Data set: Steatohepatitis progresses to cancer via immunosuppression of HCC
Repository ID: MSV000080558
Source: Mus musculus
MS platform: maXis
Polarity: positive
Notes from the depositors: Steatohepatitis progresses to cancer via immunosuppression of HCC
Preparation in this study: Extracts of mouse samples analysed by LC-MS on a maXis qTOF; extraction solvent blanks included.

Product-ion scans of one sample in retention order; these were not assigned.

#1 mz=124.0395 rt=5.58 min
#mass,int
108.9600,6
124.0401,100

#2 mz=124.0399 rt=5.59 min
#mass,int
123.0563,11
124.0394,100
124.0861,20

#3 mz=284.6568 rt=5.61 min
#mass,int
121.1008,16
137.0190,16
176.0870,16
205.1040,18
214.1095,49
223.1166,100
224.1200,19
232.1217,43
241.1235,55
250.1296,39
253.1331,27
259.1404,19
262.1392,35
271.1434,22

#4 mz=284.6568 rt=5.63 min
#mass,int
95.0927,12
149.9754,14
195.1143,13
196.1041,14
214.1110,37
223.1175,100
232.1216,52
234.1181,13
241.1230,63
241.8652,15
250.1329,32
253.1367,51
259.1359,20
271.1494,45

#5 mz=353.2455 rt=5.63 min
#mass,int
107.0873,21
108.0258,15
120.0826,15
121.1048,18
133.1025,14
190.1201,17
237.1612,32
259.1701,15
275.2018,15
277.0917,13
323.6938,16
335.2393,16
336.2512,17
353.2457,100

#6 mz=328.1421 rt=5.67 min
#mass,int
209.1117,12
215.1030,14
238.1099,12
239.1202,14
257.1157,11
266.1173,10
267.1366,12
268.1174,26
287.1237,28
289.1126,12
298.1310,63
310.1301,25
311.3051,11
328.1419,100

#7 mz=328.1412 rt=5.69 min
#mass,int
208.0977,32
215.1070,30
217.1063,19
238.1107,28
245.1160,25
255.2339,16
257.1150,16
259.1160,17
287.1248,24
289.1200,20
298.1283,76
299.1283,33
310.1356,28
328.1377,100

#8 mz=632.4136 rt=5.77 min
#mass,int
355.2635,100
356.2654,21
373.2723,34
411.2177,12
429.2314,19
447.2416,37
448.2453,11
465.2534,54
466.2550,11
483.2613,12
614.4037,9
623.4111,24
623.9111,20
632.4138,57

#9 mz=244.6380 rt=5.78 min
#mass,int
81.0722,13
107.0864,11
145.1037,6
170.0769,7
174.0780,6
177.0836,6
183.0861,11
205.1035,6
215.1157,17
224.1229,74
233.0870,6
233.1290,82
233.2835,7
242.1347,100

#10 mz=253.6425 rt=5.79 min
#mass,int
92.0589,8
173.1364,6
179.1068,6
183.0890,8
206.1057,9
215.1260,9
224.1169,21
231.1723,7
232.1136,6
233.1306,52
241.1037,13
242.1345,100
251.1342,11
252.1336,10

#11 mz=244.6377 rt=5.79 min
#mass,int
81.0710,7
129.0713,4
169.1008,4
185.1344,6
191.1026,5
196.0941,8
206.1138,13
215.1158,14
224.1239,65
226.1252,5
233.1291,100
234.1377,4
242.1355,90
243.1365,9

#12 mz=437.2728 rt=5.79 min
#mass,int
215.1758,11
275.2004,8
301.0843,7
355.2611,100
356.2653,30
357.2704,8
393.2087,12
400.2377,9
409.1819,30
409.2574,7
410.1941,16
425.1999,10
427.1956,23
435.2823,8

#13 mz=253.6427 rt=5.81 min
#mass,int
107.0869,11
159.1174,11
190.0897,11
201.0858,13
213.0210,12
214.0957,11
224.1197,23
232.1111,12
233.0943,15
233.1314,46
233.2558,14
235.1152,13
242.1350,100
251.1408,18

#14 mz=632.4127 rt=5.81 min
#mass,int
355.2619,100
356.2650,27
373.2749,30
411.2198,8
429.2298,14
437.2764,10
447.2397,34
465.2509,67
466.2556,18
483.2637,11
614.4000,9
623.4069,18
623.9088,14
632.4148,52

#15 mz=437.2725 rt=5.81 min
#mass,int
254.2027,7
261.1880,7
273.1799,7
355.2637,100
356.2689,16
357.2776,8
376.0912,6
407.1627,19
408.1754,6
409.1804,21
410.2435,12
428.2037,10
428.2683,15
435.2943,9

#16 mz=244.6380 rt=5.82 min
#mass,int
170.0795,4
215.1209,7
224.1242,27
225.1212,3
233.1293,62
242.1353,100

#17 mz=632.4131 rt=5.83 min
#mass,int
355.2626,100
356.2658,30
373.2721,35
411.2232,12
429.2323,17
437.2785,12
447.2413,33
448.2465,11
465.2531,55
466.2560,15
483.2619,12
623.4068,13
623.9084,18
632.4139,49

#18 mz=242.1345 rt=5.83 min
#mass,int
81.0717,19
131.0832,8
169.0675,9
190.9887,8
196.0890,9
197.0498,7
197.1058,11
203.0723,6
206.1118,10
215.0967,7
215.1215,16
224.1233,42
233.1301,81
242.1360,100

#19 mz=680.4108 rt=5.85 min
#mass,int
247.1804,11
274.2747,19
277.1229,12
355.2629,100
356.2653,33
373.2736,26
411.2142,11
430.2321,10
447.2477,28
465.2546,48
466.2496,10
632.4138,91
632.9202,63
633.4099,16

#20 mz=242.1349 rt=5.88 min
#mass,int
146.1105,4
170.0783,5
179.0860,3
197.0509,4
203.1021,6
206.1168,5
214.8983,3
215.1224,6
224.1243,29
233.1281,84
234.0012,3
239.0612,3
239.1763,4
242.1348,100

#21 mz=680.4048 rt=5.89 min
#mass,int
122.0265,24
255.2027,16
274.2723,27
355.2607,100
356.2655,49
373.2736,46
393.2120,26
411.2162,17
447.2386,46
465.2491,80
466.2542,20
483.2598,18
632.4169,33
632.9159,31

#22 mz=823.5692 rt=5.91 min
#mass,int
355.2616,39
356.2648,15
357.2790,15
373.2705,8
374.2791,11
413.2387,18
426.3205,8
427.3229,6
431.2762,100
432.2795,26
449.2594,10
465.2547,15
467.2693,13
624.4163,8

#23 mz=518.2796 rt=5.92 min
#mass,int
395.2241,29
413.2336,65
414.2332,13
431.2488,78
432.2502,14
449.2566,69
450.2622,13
467.2673,100
468.2715,40
469.2687,10
471.2860,9
486.3206,7
495.2602,96
496.2611,14

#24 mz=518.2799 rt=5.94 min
#mass,int
124.0397,5
395.2226,18
413.2340,38
414.2343,8
431.2490,69
432.2564,11
449.2548,46
450.2672,17
467.2697,100
468.2699,20
477.2595,8
495.2173,6
495.2657,45
496.2625,9

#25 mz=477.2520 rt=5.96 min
#mass,int
155.0927,3
395.2257,7
413.2370,13
427.3302,4
431.2448,35
432.2477,11
447.7743,4
449.2552,100
450.2681,15
459.2979,4
467.2763,10
469.2816,4
474.3677,6
477.2477,14

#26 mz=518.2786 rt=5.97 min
#mass,int
337.1352,12
395.2237,25
413.2384,50
414.2438,14
431.2489,44
432.2542,23
449.2586,69
450.2605,21
465.2676,11
467.2672,100
468.2707,18
477.2489,14
495.2616,80
496.2692,20

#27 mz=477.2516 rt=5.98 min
#mass,int
121.0930,8
179.1459,6
193.1310,7
395.2255,15
413.2299,11
419.0984,6
431.2493,41
432.2512,10
449.1793,6
449.2557,100
450.2664,12
467.2647,22
474.3909,8
477.2496,10

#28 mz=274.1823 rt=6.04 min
#mass,int
87.0283,14
105.0035,16
149.0984,15
170.1895,11
173.1448,19
185.0760,13
198.9981,13
204.1096,17
223.1182,14
228.1831,15
232.1401,13
245.1456,24
253.1368,14
274.1801,100

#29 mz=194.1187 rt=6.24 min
#mass,int
92.9005,6
120.0818,8
128.0667,7
135.0458,25
147.9822,7
165.9848,9
169.9455,9
170.9878,5
188.9760,11
194.1186,100

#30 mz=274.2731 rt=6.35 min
#mass,int
88.0737,14
148.1225,18
206.1154,16
212.1184,11
215.1222,10
224.1288,11
226.9007,10
234.1369,10
242.1356,11
244.1097,11
256.2597,20
256.2767,16
259.1318,10
274.2700,100

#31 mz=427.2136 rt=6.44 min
#mass,int
250.9944,10
299.2497,9
307.2485,12
318.0474,17
325.1036,11
327.1214,14
329.2437,38
345.2414,28
347.2570,100
385.0897,12
407.2685,9
413.2212,16
425.2602,17
427.2166,71

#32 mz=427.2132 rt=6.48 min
#mass,int
249.2300,13
256.1327,12
324.1268,13
329.2450,52
330.2501,28
345.2347,23
347.2162,20
347.2550,100
348.2674,12
357.1918,16
363.2506,37
416.7425,12
420.4985,12
427.2144,98

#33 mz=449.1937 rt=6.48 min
#mass,int
81.0693,7
92.8900,14
175.0733,10
175.1162,8
261.0688,8
275.1201,14
292.1551,9
297.1461,7
307.2655,8
357.2209,7
374.0004,11
430.2659,9
447.2687,10
449.1926,100

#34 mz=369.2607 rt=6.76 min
#mass,int
85.0281,14
133.1068,7
189.0402,6
191.1787,4
194.0345,5
200.1134,6
214.1496,5
248.1246,5
263.1565,4
276.1588,4
351.2801,4
355.2653,5
367.2416,26
369.2586,100

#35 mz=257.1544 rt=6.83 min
#mass,int
81.0708,11
93.0736,14
95.0872,12
109.1012,11
177.0841,11
184.0937,14
201.1617,11
216.1248,22
225.1328,93
234.1383,100
237.1404,21
243.1390,21
246.1467,48
255.1534,16

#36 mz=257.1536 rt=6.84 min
#mass,int
107.0901,13
128.1539,13
137.0577,14
170.0787,23
177.0896,14
224.1225,18
225.1333,100
233.1232,12
234.1389,78
235.1371,13
237.1420,14
237.1665,12
246.1478,47
255.1650,14

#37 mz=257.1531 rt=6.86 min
#mass,int
109.1027,20
144.0609,11
191.1010,12
206.1120,17
207.1225,18
216.1257,19
225.1315,100
226.1424,16
233.1299,11
234.1355,83
237.1436,20
243.1469,22
246.1464,69
255.1491,13

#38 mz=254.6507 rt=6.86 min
#mass,int
190.0951,25
198.1151,36
199.0612,21
216.1275,29
217.0774,25
225.0971,21
225.1325,86
233.1285,38
234.1348,100
235.1864,22
243.1455,64
245.1321,22
246.1417,46
252.0952,29

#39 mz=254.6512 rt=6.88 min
#mass,int
107.0840,13
109.1032,19
146.9386,15
150.0617,20
197.1021,20
206.1111,30
216.1198,14
223.1313,17
225.0934,20
225.1320,73
226.1393,19
233.1227,17
234.1370,100
246.1361,24

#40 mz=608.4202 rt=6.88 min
#mass,int
129.1043,17
203.1500,16
285.2381,15
357.2760,77
358.2821,25
395.2223,20
413.2393,22
431.2500,46
447.2405,14
449.2654,43
450.2590,22
467.2668,17
606.3783,17
608.4201,100

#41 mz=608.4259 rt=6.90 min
#mass,int
175.1458,11
235.1671,11
357.2795,100
358.2839,28
395.2198,18
413.2328,41
414.2483,17
431.2491,35
432.2512,15
447.2458,12
449.2605,26
467.2616,18
599.4131,12
608.4245,58

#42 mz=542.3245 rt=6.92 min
#mass,int
104.1078,24
125.0007,5
184.0221,5
184.0724,100
185.0777,6
229.1544,4
389.1797,4
451.4901,5
481.2323,7
498.4892,5
507.5072,4
524.3032,8
540.3047,15
542.3211,100

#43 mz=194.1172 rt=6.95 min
#mass,int
120.0831,9
135.0428,10
171.0093,9
171.0331,10
176.9707,5
194.1157,100

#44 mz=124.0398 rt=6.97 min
#mass,int
84.9604,4
124.0405,100

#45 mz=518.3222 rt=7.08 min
#mass,int
104.1077,45
137.1346,7
146.9855,6
148.0027,6
184.0735,54
319.1791,4
337.2719,100
338.2839,18
457.2320,21
458.2317,10
502.2572,5
515.3773,5
516.3074,43
518.3205,65

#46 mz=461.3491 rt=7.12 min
#mass,int
116.0722,7
133.1023,4
158.0922,12
175.1199,16
241.1600,3
377.6621,3
384.7960,3
402.2943,5
406.2297,3
419.3272,4
420.2429,4
458.3930,4
459.3094,19
461.3470,100

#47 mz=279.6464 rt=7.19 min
#mass,int
81.0717,5
86.0993,10
95.0893,7
104.1061,10
125.0001,30
136.9304,16
154.9423,7
172.9515,10
180.9565,10
181.0268,18
184.0719,65
198.9674,10
240.0987,100
241.1024,11

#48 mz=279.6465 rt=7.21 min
#mass,int
86.0986,12
104.1071,16
118.9203,14
124.9994,21
136.9327,10
181.0244,15
184.0732,100
198.9648,13
210.9671,10
216.9799,14
228.9833,8
240.0971,73
247.1462,8
256.1400,14

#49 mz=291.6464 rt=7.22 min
#mass,int
91.0557,13
104.1090,35
112.9893,17
125.0005,47
166.0560,13
167.0394,12
180.9552,18
181.0227,29
184.0747,89
185.0739,13
198.9625,12
240.0985,100
241.1025,25
283.1409,19

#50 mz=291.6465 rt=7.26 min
#mass,int
86.0986,49
104.1087,39
124.9965,20
154.9424,31
162.9221,14
165.0271,18
180.9547,21
184.0738,73
190.9613,17
197.0545,17
197.9529,18
210.9640,20
211.0688,18
240.0978,100

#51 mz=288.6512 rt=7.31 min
#mass,int
81.0716,26
91.0567,27
125.0023,42
162.9458,23
181.0216,24
184.0764,75
196.9294,32
198.9633,29
240.0984,100
256.0067,45
270.9673,32
271.1249,30
279.1352,26
287.1364,29

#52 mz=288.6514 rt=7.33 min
#mass,int
81.0713,17
86.0982,19
93.0713,15
104.1073,18
109.1024,16
149.0100,14
184.0745,47
185.0796,18
206.9192,13
214.9397,20
240.0974,100
240.9645,13
244.0255,13
256.0028,26

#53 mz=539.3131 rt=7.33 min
#mass,int
86.0981,5
104.1079,33
124.9999,11
146.9829,10
184.0733,100
337.2735,6
483.2477,38
484.2557,7
539.3120,16

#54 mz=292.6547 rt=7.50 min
#mass,int
104.1101,25
119.0132,12
124.9983,11
136.9320,11
154.9421,34
162.9501,13
172.9549,11
184.0701,33
190.9658,12
193.9166,10
240.1002,100
241.1021,14
246.0950,11
266.1649,10

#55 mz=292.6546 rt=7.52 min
#mass,int
86.0989,15
88.0421,22
104.1100,29
118.9192,31
125.0006,30
136.9272,24
166.0614,15
180.9530,16
184.0751,19
190.9660,20
205.0853,15
210.9686,18
240.0958,100
284.0915,14

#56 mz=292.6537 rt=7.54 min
#mass,int
104.1088,45
112.9946,20
125.0005,24
136.9319,34
150.0355,21
154.9379,33
172.9471,18
224.9489,20
227.9752,18
228.9732,23
240.0289,18
240.0989,100
246.9989,18
284.1507,30

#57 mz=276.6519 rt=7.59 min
#mass,int
109.0998,79
131.0012,27
136.9325,36
139.0336,28
161.1383,29
162.9467,51
170.9174,25
178.0873,29
178.9213,24
180.9661,35
184.0694,100
228.9724,64
256.0051,26
268.1541,35

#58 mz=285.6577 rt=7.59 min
#mass,int
104.1079,75
112.9932,19
136.9330,18
162.9486,24
172.9537,29
180.9543,22
184.0730,93
198.9679,27
216.9816,19
228.9765,44
244.0270,22
246.9848,26
267.8567,20
277.1556,100

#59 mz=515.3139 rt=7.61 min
#mass,int
86.0976,10
104.1081,54
105.1114,4
146.9820,11
184.0741,7
198.9679,3
313.2730,17
314.2760,5
459.2474,100
460.2502,15
478.3291,9
515.3134,72

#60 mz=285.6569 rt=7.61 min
#mass,int
104.1071,63
125.0025,28
136.9329,15
148.0384,13
167.0472,25
172.9501,21
184.0723,63
190.9629,14
198.9691,13
240.0984,15
258.0417,19
267.2281,14
276.8969,22
277.1553,100
